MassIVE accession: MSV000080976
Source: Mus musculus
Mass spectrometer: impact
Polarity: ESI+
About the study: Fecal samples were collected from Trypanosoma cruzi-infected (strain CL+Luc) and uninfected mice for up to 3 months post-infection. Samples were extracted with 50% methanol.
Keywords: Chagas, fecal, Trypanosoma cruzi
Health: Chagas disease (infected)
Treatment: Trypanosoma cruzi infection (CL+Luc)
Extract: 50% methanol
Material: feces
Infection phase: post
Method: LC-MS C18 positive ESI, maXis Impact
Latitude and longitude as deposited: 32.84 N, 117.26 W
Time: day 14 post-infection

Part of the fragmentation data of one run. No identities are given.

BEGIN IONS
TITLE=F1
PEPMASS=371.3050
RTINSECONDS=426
147.122 100
149.138 86
135.121 86
107.091 84
133.105 78
121.106 76
161.138 73
215.183 71
109.105 62
95.091 62
175.153 57
119.090 56
159.121 51
261.188 44
201.168 44
145.105 43
187.152 41
105.075 40
229.197 37
321.260 36
81.075 35
275.205 35
177.130 32
203.184 31
189.167 31
93.075 29
163.151 28
211.152 28
END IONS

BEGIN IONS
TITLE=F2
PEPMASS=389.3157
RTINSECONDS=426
371.297 100
135.121 52
147.122 44
161.137 44
215.184 44
149.138 34
133.105 33
121.106 30
109.106 29
175.152 28
261.188 27
107.091 27
201.167 26
95.091 23
163.153 22
187.152 22
119.090 21
339.270 20
372.300 20
235.172 19
321.260 18
229.199 18
145.105 17
159.122 17
105.076 17
275.203 16
243.213 15
149.101 14
END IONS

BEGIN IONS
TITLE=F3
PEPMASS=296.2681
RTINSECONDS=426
278.252 100
279.255 15
110.065 15
250.258 14
147.122 4
111.071 4
95.091 4
109.107 3
105.075 3
81.075 3
226.252 3
93.076 3
91.060 3
124.080 2
251.264 2
133.107 2
109.056 2
END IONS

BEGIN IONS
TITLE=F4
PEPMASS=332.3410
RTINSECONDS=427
240.272 100
91.060 67
241.275 15
92.064 4
65.046 4
119.087 3
123.121 3
135.120 3
END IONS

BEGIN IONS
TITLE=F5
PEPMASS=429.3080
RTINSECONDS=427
85.034 100
426.360 72
175.115 72
149.102 39
121.108 38
189.132 38
427.367 33
147.120 32
135.122 28
215.182 25
119.090 25
109.105 24
107.090 23
161.137 22
81.075 22
144.107 22
135.087 21
244.142 19
166.091 19
83.092 19
371.293 19
159.122 19
175.152 18
187.151 18
149.139 18
171.116 18
123.120 18
191.110 17
END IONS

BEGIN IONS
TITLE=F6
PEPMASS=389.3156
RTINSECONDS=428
371.296 100
135.121 56
161.137 53
147.121 52
107.090 47
149.137 46
215.184 44
133.106 42
119.091 40
121.106 38
175.152 36
109.106 35
95.091 32
201.168 32
93.075 28
81.075 26
372.299 26
159.121 26
321.260 26
211.152 25
229.198 25
163.152 24
145.106 24
177.131 24
261.189 24
105.074 23
189.168 23
187.151 23
END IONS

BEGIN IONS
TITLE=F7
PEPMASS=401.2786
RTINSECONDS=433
151.080 100
191.110 29
205.127 14
152.082 11
135.121 7
147.122 6
192.114 6
123.084 5
121.107 5
177.094 5
149.139 4
161.137 4
123.120 4
159.121 3
93.075 3
133.104 3
165.099 3
175.116 3
189.098 3
107.091 3
173.136 3
203.184 3
118.092 2
206.133 2
135.086 2
353.209 2
149.103 2
177.132 2
END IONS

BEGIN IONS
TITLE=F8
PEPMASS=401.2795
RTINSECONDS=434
151.080 100
191.111 31
205.127 16
152.084 10
177.094 8
107.090 6
135.121 5
165.096 5
147.123 5
149.137 5
95.091 5
192.112 4
161.139 4
133.105 3
189.095 3
123.087 3
203.112 3
187.120 3
163.117 3
121.105 3
163.084 3
136.126 3
231.140 3
206.133 2
176.087 2
119.090 2
175.153 2
255.216 2
END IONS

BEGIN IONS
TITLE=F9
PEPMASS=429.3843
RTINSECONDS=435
149.100 100
151.080 17
175.117 16
150.101 11
109.106 11
135.123 10
413.348 9
175.152 8
173.136 7
147.122 7
255.215 6
161.098 6
159.119 5
135.083 5
95.091 5
149.136 5
157.106 5
187.156 5
123.121 4
427.287 4
203.184 4
121.105 4
107.089 4
215.189 4
427.245 4
151.106 3
201.167 3
81.076 3
END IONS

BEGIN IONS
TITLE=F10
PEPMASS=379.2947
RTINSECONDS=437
123.050 100
361.276 14
339.226 10
120.069 7
333.277 6
95.090 5
377.269 5
151.078 5
END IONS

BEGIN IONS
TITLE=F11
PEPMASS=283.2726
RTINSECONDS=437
281.251 100
135.122 42
95.091 34
121.106 32
149.137 30
107.091 30
83.091 29
93.075 28
97.107 26
97.070 23
81.076 23
109.106 19
69.076 19
163.152 15
111.086 14
139.116 14
125.100 13
79.060 12
225.187 11
153.131 11
177.167 9
111.122 8
247.247 7
123.123 7
191.183 6
67.061 6
167.147 6
181.161 5
END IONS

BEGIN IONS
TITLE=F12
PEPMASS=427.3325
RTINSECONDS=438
151.080 100
191.111 19
152.084 11
205.127 8
339.223 7
357.234 7
135.121 6
177.096 4
175.117 4
123.085 4
149.100 4
165.096 3
149.137 3
95.091 3
135.085 3
123.123 3
203.185 2
133.105 2
147.121 2
231.143 2
END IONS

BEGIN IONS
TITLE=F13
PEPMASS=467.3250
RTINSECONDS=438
317.249 100
318.250 22
465.304 11
194.132 11
149.099 7
151.078 5
193.123 4
319.256 3
315.232 3
261.187 3
295.168 3
464.312 2
195.138 2
173.062 2
END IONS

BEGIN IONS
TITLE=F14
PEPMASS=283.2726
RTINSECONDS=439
281.251 100
135.121 98
121.106 98
93.075 88
83.092 88
107.091 86
95.091 77
149.137 73
97.106 67
81.076 65
97.070 59
109.106 53
163.153 41
125.101 40
69.076 39
111.085 39
139.116 35
79.060 35
153.132 29
111.121 23
177.168 20
123.122 20
247.245 20
83.056 18
167.148 17
67.061 15
85.107 14
91.060 13
END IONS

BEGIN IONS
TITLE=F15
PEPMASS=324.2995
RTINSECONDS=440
306.283 100
95.091 85
81.076 73
109.106 57
93.075 28
107.090 26
307.272 26
121.106 26
133.105 23
123.121 21
135.122 20
147.121 19
119.090 18
91.060 18
149.138 17
67.060 17
79.060 16
105.074 15
83.091 14
161.136 14
97.070 14
62.068 13
69.075 13
263.241 12
137.138 12
163.153 10
97.107 10
293.214 9
END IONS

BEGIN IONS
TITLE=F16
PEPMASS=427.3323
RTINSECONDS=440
151.080 100
191.110 18
205.126 12
339.223 10
152.083 10
357.234 8
165.095 7
177.096 5
107.090 4
123.085 4
135.123 3
149.139 3
192.115 3
123.122 3
95.091 3
375.247 3
217.128 2
81.075 2
109.106 2
203.181 2
203.106 2
END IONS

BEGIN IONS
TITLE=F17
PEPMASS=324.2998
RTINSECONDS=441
95.091 100
81.076 94
306.282 83
109.106 54
67.061 31
93.075 30
307.271 27
133.106 26
107.090 24
79.060 23
147.121 20
135.121 20
123.122 19
105.074 18
121.105 18
119.090 18
91.060 17
62.067 17
83.091 15
263.240 12
161.136 12
186.225 12
149.136 11
137.138 10
69.077 10
96.094 10
97.107 9
175.152 9
END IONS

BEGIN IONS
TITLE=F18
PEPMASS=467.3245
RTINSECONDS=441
317.248 100
465.300 61
149.100 45
318.252 25
189.130 18
151.078 11
147.121 10
133.090 9
151.109 8
203.145 8
194.135 7
END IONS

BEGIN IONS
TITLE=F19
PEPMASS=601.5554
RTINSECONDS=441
283.266 100
265.256 72
247.245 47
284.269 22
135.120 14
117.096 13
167.148 13
163.153 13
175.138 12
153.132 12
133.091 12
139.117 11
157.127 11
177.166 11
149.136 11
209.194 11
181.162 11
199.174 11
266.260 10
599.361 10
191.186 9
171.142 9
248.249 9
213.190 8
195.179 8
97.106 8
85.107 7
177.115 7
END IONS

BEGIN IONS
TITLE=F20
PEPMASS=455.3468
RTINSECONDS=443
115.041 100
363.289 17
95.090 15
121.106 13
163.153 13
159.121 11
119.091 11
453.265 10
245.164 10
149.017 10
133.108 10
149.138 9
107.092 8
175.153 8
147.121 8
173.138 8
163.082 7
165.095 7
149.103 7
151.077 7
227.180 7
167.104 7
261.192 6
END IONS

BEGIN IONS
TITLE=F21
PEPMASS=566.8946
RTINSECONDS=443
165.096 100
117.096 83
175.137 50
103.045 48
419.230 39
87.050 37
361.183 36
233.177 31
477.264 29
540.353 28
131.076 26
108.090 24
205.110 23
115.080 22
533.349 20
303.147 19
331.211 17
565.372 17
147.070 17
563.367 16
535.308 15
255.162 14
565.328 14
99.086 14
166.101 14
536.306 14
389.259 13
157.109 12
END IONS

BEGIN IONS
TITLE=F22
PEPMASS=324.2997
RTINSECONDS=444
186.225 100
81.076 22
95.090 17
306.282 15
109.106 12
184.210 10
187.228 9
91.059 8
135.121 8
307.269 7
133.106 7
107.089 6
67.061 6
93.075 6
83.092 5
79.060 5
121.106 5
161.138 4
123.122 4
97.107 3
119.089 3
69.076 3
245.229 3
147.121 3
263.240 3
62.066 2
149.138 2
97.069 2
END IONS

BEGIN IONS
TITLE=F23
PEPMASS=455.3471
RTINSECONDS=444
115.042 100
453.262 22
95.092 17
133.106 15
363.294 15
109.108 15
93.076 14
121.107 13
149.139 13
159.123 11
119.090 10
199.142 10
189.134 9
131.091 8
149.098 8
177.129 8
END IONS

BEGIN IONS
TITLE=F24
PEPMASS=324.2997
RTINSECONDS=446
186.226 100
95.091 27
306.282 26
81.075 18
109.106 15
184.211 10
187.227 10
93.076 8
133.107 7
105.074 6
307.271 6
149.100 6
91.059 6
67.059 5
123.120 5
135.120 5
83.091 5
107.091 5
161.137 5
119.090 5
137.138 5
121.107 5
147.122 4
263.244 4
189.130 4
245.234 4
62.067 4
96.094 3
END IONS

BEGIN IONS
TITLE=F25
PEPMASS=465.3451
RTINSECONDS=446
149.100 100
165.095 87
189.130 48
463.303 41
135.120 36
381.281 36
427.350 24
294.319 21
413.335 19
151.078 19
194.108 18
147.122 17
201.168 17
215.185 15
317.256 15
382.271 15
END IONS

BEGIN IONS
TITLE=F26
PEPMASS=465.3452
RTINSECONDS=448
165.096 100
149.103 21
95.092 14
109.106 13
463.280 13
166.099 13
191.111 10
135.119 9
317.249 9
463.330 9
205.125 8
123.121 7
427.355 7
294.316 7
215.184 7
151.080 6
END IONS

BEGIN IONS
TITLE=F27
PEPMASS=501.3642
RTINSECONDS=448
501.357 100
499.379 17
467.319 3
467.811 3
499.324 3
117.094 2
131.076 2
337.277 2
87.048 2
498.365 2
499.279 1
468.318 1
175.078 1
99.086 1
443.260 1
157.129 1
END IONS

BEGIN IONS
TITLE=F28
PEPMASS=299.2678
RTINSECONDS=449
141.132 100
123.121 77
81.076 68
95.091 61
109.107 54
71.092 41
83.091 33
107.090 32
147.121 28
253.255 22
133.105 22
119.091 20
67.061 17
105.076 16
79.060 15
97.106 15
297.273 15
175.153 13
93.076 13
121.104 12
161.138 12
245.229 12
235.245 11
91.060 10
69.076 10
169.163 10
135.122 9
137.136 9
END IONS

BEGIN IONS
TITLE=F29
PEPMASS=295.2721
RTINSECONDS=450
225.189 100
81.076 84
239.204 56
109.105 52
95.091 50
107.092 22
109.069 21
123.122 21
147.120 21
119.091 19
107.055 18
79.062 17
67.063 17
105.073 16
163.150 15
121.109 14
83.091 14
141.135 13
121.068 13
226.189 13
223.169 12
END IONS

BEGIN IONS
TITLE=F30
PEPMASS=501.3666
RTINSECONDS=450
499.377 100
208.101 38
154.091 27
499.286 21
87.050 18
121.108 17
196.102 16
151.077 16
467.316 15
498.333 15
373.230 15
95.092 13
117.096 13
483.360 12
291.228 11
135.123 11
END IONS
